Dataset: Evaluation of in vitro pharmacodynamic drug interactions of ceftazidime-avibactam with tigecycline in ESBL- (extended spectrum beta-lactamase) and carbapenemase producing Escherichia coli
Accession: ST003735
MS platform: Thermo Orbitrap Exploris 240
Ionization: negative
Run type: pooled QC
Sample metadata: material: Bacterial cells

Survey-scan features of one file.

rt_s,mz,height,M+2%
552,121.0612,2.4e5,-
552,586.3468,1.1e5,-
552,235.1215,9.6e4,-
553,132.8680,6.2e5,-
553,190.0520,3.4e5,-
553,85.0295,3.1e5,-
553,266.0744,1.2e5,-
554,129.0559,8.9e4,-
555,119.0171,6.8e5,-
555,179.0383,4.5e5,-
555,258.1824,2.3e5,-
555,294.1793,1.2e5,-
555,688.4919,1.1e5,-
555,307.0677,3.8e5,-
555,156.9124,2.3e5,-
555,222.0304,2.2e5,-
555,367.0893,2.1e5,-
555,448.1501,1.3e5,-
555,167.0327,8.8e4,-
556,61.9884,1.8e6,-
556,585.3433,2.9e5,-
556,352.2136,2.1e5,-
556,65.0146,1.6e5,-
556,251.0594,1.3e5,-
556,85.9997,8.4e4,-
557,85.0296,4.7e5,-
557,303.0340,1.3e5,-
557,453.1260,1.1e5,-
557,375.1795,9.5e4,-
558,493.0846,9.7e4,-
558,323.0447,3.1e5,-
559,425.0588,8.7e4,-
560,61.9884,1.6e6,-
560,141.0207,4.8e5,-
562,141.0140,4.1e5,-
562,73.0296,3.6e5,-
562,140.9951,2.1e5,-
562,137.1047,1.3e5,-
563,61.0183,2.0e6,-
563,123.9022,9.0e5,-
563,158.9393,3.3e5,-
563,179.0383,3.2e5,-
563,140.9941,2.4e5,-
564,136.8634,2.7e5,-
564,141.0404,2.2e5,-
566,141.0191,8.4e5,-
566,217.0032,3.2e5,-
568,85.0296,1.3e5,-
568,123.9022,1.0e6,-
568,143.9915,5.5e5,-
568,140.9950,1.7e5,-
569,83.0252,4.7e5,-
569,129.9760,2.0e5,-
570,61.0181,2.0e6,-
570,247.8432,1.3e5,-
570,245.8451,1.2e5,-
574,142.0204,1.2e6,-
574,141.0192,5.6e5,-
575,141.0402,1.3e5,-
576,89.0245,4.8e5,-
576,125.8993,2.6e5,-
577,136.8634,4.9e5,-
577,123.9022,9.7e5,-
578,61.0181,2.0e6,-
580,136.8634,4.8e5,-
580,73.0296,3.7e5,-
580,648.3389,8.3e4,-
582,141.0392,9.6e4,-
582,221.8007,7.1e5,-
582,83.0252,4.4e5,-
583,140.9939,1.0e5,-
583,61.0182,2.0e6,-
583,184.9189,1.1e5,-
584,141.0405,8.9e4,-
585,77.0286,1.1e6,-
585,142.0204,8.0e5,-
585,179.0383,1.5e5,-
585,140.9942,9.3e4,-
586,388.0744,1.1e5,-
587,320.0478,1.3e5,-
587,83.0252,4.9e5,-
587,159.0318,3.5e5,-
587,73.0296,3.5e5,-
587,172.9581,2.7e5,-
587,119.9471,2.1e5,-
587,162.0063,1.9e5,-
587,293.0287,9.8e4,-
588,77.0286,1.6e6,-
588,74.0248,2.6e5,-
590,89.0245,5.4e5,-
590,227.7938,1.1e5,-
590,73.0296,3.6e5,-
591,132.8681,1.9e6,-
592,127.0014,1.6e6,-
592,61.0182,2.0e6,-
593,145.0620,9.0e5,-
593,230.0396,4.7e5,-
593,227.0651,2.8e5,-
593,122.0646,1.5e5,-
595,61.0182,1.9e6,-
595,182.9216,3.1e5,-
595,180.9237,7.7e5,-
595,225.7960,4.1e5,-
596,61.0182,1.9e6,-
597,223.7985,8.3e5,-
597,155.8743,1.0e5,-
597,123.9022,1.0e6,-
597,73.0296,3.5e5,-
598,61.0182,1.9e6,-
598,138.8603,1.1e5,-
600,125.0433,3.5e5,-
600,284.1366,1.5e5,-
601,136.8634,5.9e5,-
601,130.9924,9.9e4,-
602,134.8652,1.1e6,-
602,89.0245,5.2e5,-
606,108.0425,1.0e6,-
606,123.9022,9.7e5,-
607,136.8634,5.0e5,-
607,125.9004,3.9e5,-
608,83.0252,2.9e5,-
609,251.0773,1.5e5,-
609,250.9817,1.2e5,-
609,272.0487,1.0e5,-
609,154.0624,9.1e4,-
610,160.0825,1.3e6,-
610,245.0600,2.9e5,-
610,107.0391,9.1e4,-
610,61.0181,1.9e6,-
610,239.0742,8.9e5,-
610,190.0457,7.2e5,-
610,77.0286,4.8e5,-
610,179.0563,1.7e5,-
610,282.0077,8.7e4,-
611,166.0012,1.7e5,-
611,291.1141,1.5e5,-
612,179.0383,1.4e5,-
612,61.0183,1.8e6,-
612,141.0134,8.4e4,-
613,141.0190,2.1e5,-
614,123.9022,1.0e6,-
614,89.0245,5.0e5,-
614,142.0206,4.0e5,-
615,61.0182,1.8e6,-
615,259.1300,1.2e5,-
615,60.0181,8.6e4,-
616,61.0181,1.9e6,-
616,321.0496,1.5e5,-
619,232.9248,1.0e5,-
621,136.8634,4.6e5,-
621,377.0923,1.1e5,-
623,73.0296,3.7e5,-
624,127.0014,1.9e6,-
624,156.9910,1.3e6,-
624,223.0202,8.1e5,-
624,116.9726,7.5e5,-
624,83.0252,4.5e5,-
624,143.9916,2.4e5,-
624,118.9697,2.4e5,-
624,92.9281,1.7e5,-
624,94.9252,1.2e5,-
624,142.9753,9.9e4,-
624,158.9891,9.2e4,-
624,242.0856,8.9e4,-
624,66.0098,8.6e4,-
624,320.9973,8.5e4,-
626,61.0182,1.9e6,-
626,134.8652,8.7e5,-
626,155.0019,3.5e5,-
627,136.8634,4.8e5,-
629,61.0183,1.9e6,-
629,259.1301,1.4e5,-
629,123.9022,9.6e5,-
629,131.0351,1.8e5,-
630,256.1304,5.1e5,-
631,61.0181,1.9e6,-
631,83.0252,2.9e5,-
631,179.0382,1.2e5,-
633,142.0204,3.2e5,-
633,127.8975,1.5e5,-
634,127.0014,7.8e5,-
634,73.0296,3.6e5,-
636,61.0181,1.8e6,-
636,214.8331,1.2e5,-
637,155.0019,4.1e5,-
638,179.0383,1.5e5,-
639,61.0182,1.9e6,-
639,212.8349,1.4e5,-
639,245.1144,1.1e5,-
641,73.0296,3.6e5,-
642,83.0252,4.4e5,-
642,106.0412,2.8e5,-
642,65.0146,2.1e5,-
642,91.0302,8.5e4,-
644,131.0351,1.4e5,-
644,123.9022,9.2e5,-
644,136.8634,3.5e5,-
645,61.0183,1.8e6,-
646,116.9287,4.7e5,-
646,61.0182,1.9e6,-
648,330.0613,1.1e5,-
649,155.0019,4.2e5,-
652,170.8334,8.4e4,-
652,116.9287,5.5e5,-
653,134.8949,4.4e5,-
654,106.0412,1.4e5,-
654,136.8634,3.6e5,-
655,61.0182,1.8e6,-
656,410.5642,2.4e5,-
656,134.8651,7.5e5,-
656,116.9287,5.7e5,-
657,136.8634,3.6e5,-
658,61.0182,1.9e6,-
658,245.1144,5.9e5,-
659,288.1203,4.8e5,-
659,155.0019,4.5e5,-
659,61.0183,1.8e6,-
659,73.0296,4.0e5,-
660,123.9022,9.8e5,-
660,131.0351,3.6e5,-
661,61.0182,1.8e6,-
661,83.0251,3.7e5,-
661,65.0146,1.5e5,-
662,249.0552,4.4e5,6
663,146.9661,2.1e6,-
663,155.0019,4.4e5,-
665,61.0182,1.8e6,-
665,73.0295,3.7e5,-
666,132.8680,1.5e6,-
666,136.8633,4.0e5,-
668,61.0182,1.9e6,-
668,276.0232,4.4e5,-
669,116.9286,6.6e5,-
670,61.0181,1.9e6,-
670,89.0245,4.8e5,-
670,141.0192,9.5e4,-
670,278.0006,9.1e4,-
671,134.8948,9.0e5,-
671,116.9287,6.4e5,-
671,127.0014,5.2e5,-
671,179.0383,1.5e5,-
671,272.8833,2.0e5,-
672,61.0181,1.9e6,-
673,156.9910,8.4e5,-
673,127.0014,7.6e5,-
673,83.0251,4.5e5,-
674,134.8948,1.7e6,-
674,410.0622,1.0e5,-
675,61.0181,2.0e6,-
675,272.0889,2.9e5,-
675,635.1420,2.3e5,13
675,288.0662,1.1e5,-
676,328.0587,1.1e6,5
676,406.0023,6.2e5,8
676,155.0019,5.3e5,-
676,653.1393,4.3e5,7
676,307.0745,3.5e5,-
676,344.0328,3.0e5,-
676,613.1599,2.1e5,-
676,133.0144,1.3e5,-
676,675.1210,1.3e5,-
676,347.0531,1.1e5,-
676,325.9910,1.0e5,-
676,332.1465,9.5e4,-
676,76.5199,8.4e4,-
676,245.1144,1.3e6,-
676,428.0593,3.1e5,-
676,187.0249,1.2e5,-
677,89.0245,4.9e5,-
678,309.1094,8.7e4,-
679,114.9364,1.1e5,-
679,158.9120,1.0e5,-
680,61.0182,2.0e6,-
680,167.8777,3.0e5,-
680,169.8774,2.4e5,-
680,272.8833,2.1e5,-
680,278.0187,1.7e5,-
680,179.0383,1.6e5,-
680,110.9854,1.0e5,-
681,208.9347,1.5e5,-
681,250.9817,9.6e4,-
681,146.9661,9.3e5,-
681,245.0600,1.1e5,-
682,116.9287,7.4e5,-
684,231.0235,2.3e5,-
686,183.9709,8.5e5,-
686,158.9395,4.8e5,-
686,136.8633,3.1e5,-
686,744.1046,1.5e5,-
686,134.8651,6.9e5,-
686,662.6031,2.1e5,-
686,194.9970,1.9e5,-
686,106.0412,1.3e5,-
686,100.9337,1.1e5,-
686,184.9709,9.0e4,-
687,540.0538,2.1e6,3
687,123.9022,9.7e5,-
687,158.9392,5.6e5,7
687,73.5677,1.9e5,-
687,406.0023,1.8e5,-
688,132.8680,1.3e6,-
688,133.0144,2.6e5,-
688,306.0403,2.0e5,-
688,414.5473,8.8e4,-
689,102.0561,6.5e5,-
689,809.1544,2.2e5,-
689,831.1367,1.1e5,-
689,735.1097,1.0e5,-
689,251.9882,9.1e4,-
689,814.1710,8.7e4,-
689,159.9394,8.6e4,-
690,187.9843,7.7e5,-
690,106.0696,4.8e5,-
690,100.9337,2.4e5,-
690,184.9709,1.9e5,17
690,246.9712,1.7e5,20
690,808.1176,1.3e5,-
690,217.0831,1.3e5,-
690,746.1010,9.0e4,-
690,232.9776,8.4e4,-
691,183.9708,1.9e6,3
691,245.9712,1.8e6,4
691,128.0354,1.2e6,-
691,315.0812,8.8e5,-
691,133.0522,8.6e5,-
691,150.0594,7.7e5,-
691,102.0561,7.6e5,-
691,250.9880,7.5e5,-
691,320.0979,7.3e5,-
691,168.0279,5.1e5,-
691,201.9814,3.5e5,-
691,245.1143,2.5e5,-
691,165.9603,2.4e5,-
691,342.0800,2.3e5,-
691,331.0551,2.3e5,-
691,173.0447,1.9e5,-
691,228.0491,1.8e5,-
691,325.1146,1.8e5,-
691,336.0720,1.8e5,-
691,205.9948,1.7e5,-
691,152.0598,1.6e5,-
691,106.0412,1.2e5,-
691,233.0658,9.9e4,-
691,169.9737,9.7e4,-
691,133.9919,9.4e4,-
691,243.9767,8.6e4,-
691,136.0437,7.5e5,-
691,191.0199,3.6e5,-
691,337.0632,2.7e5,-
691,227.9607,2.0e5,-
691,102.0382,1.8e5,-
691,353.0373,1.6e5,-
691,358.0542,1.4e5,-
691,218.0671,9.8e4,-
692,98.0248,3.6e5,-
692,218.9423,1.4e5,-
692,359.0454,9.5e4,-
692,375.0193,8.3e4,-
693,146.0505,1.3e5,-
693,158.9394,3.6e5,-
693,163.0402,3.4e5,6
694,73.0295,4.4e5,-
694,181.0508,1.4e5,-
694,91.0554,1.1e5,-
694,305.0788,2.3e5,-
695,180.9909,1.3e5,-
695,310.0956,1.1e5,-
696,304.9791,1.2e5,-
696,132.9003,1.2e5,-
696,260.0076,9.4e4,-
696,136.8917,7.7e5,-
696,132.0303,5.8e5,-
696,235.9690,1.9e5,-
696,178.8432,8.6e4,-
697,295.0765,4.1e5,-
697,165.0194,3.8e5,-
697,136.8633,2.1e5,-
697,91.0505,2.0e5,-
697,311.0505,8.9e4,-
697,138.0480,8.3e4,-
698,61.0183,1.9e6,-
698,236.9529,7.7e5,-
698,155.0019,5.3e5,-
698,83.0251,3.5e5,-
698,132.0304,5.7e5,-
698,137.8919,1.0e5,-
698,240.0288,8.5e4,-
699,61.0181,1.9e6,-
699,195.9059,3.8e5,-
699,146.9660,2.8e5,-
699,237.9529,1.1e5,-
700,221.0213,3.8e5,-
700,274.1045,8.6e4,-
700,103.0038,8.6e4,-
702,251.9846,2.1e5,-
703,83.0251,4.0e5,-
703,61.0181,1.8e6,-
703,73.0295,4.1e5,-
703,243.0623,1.6e5,-
703,179.0382,1.5e5,-
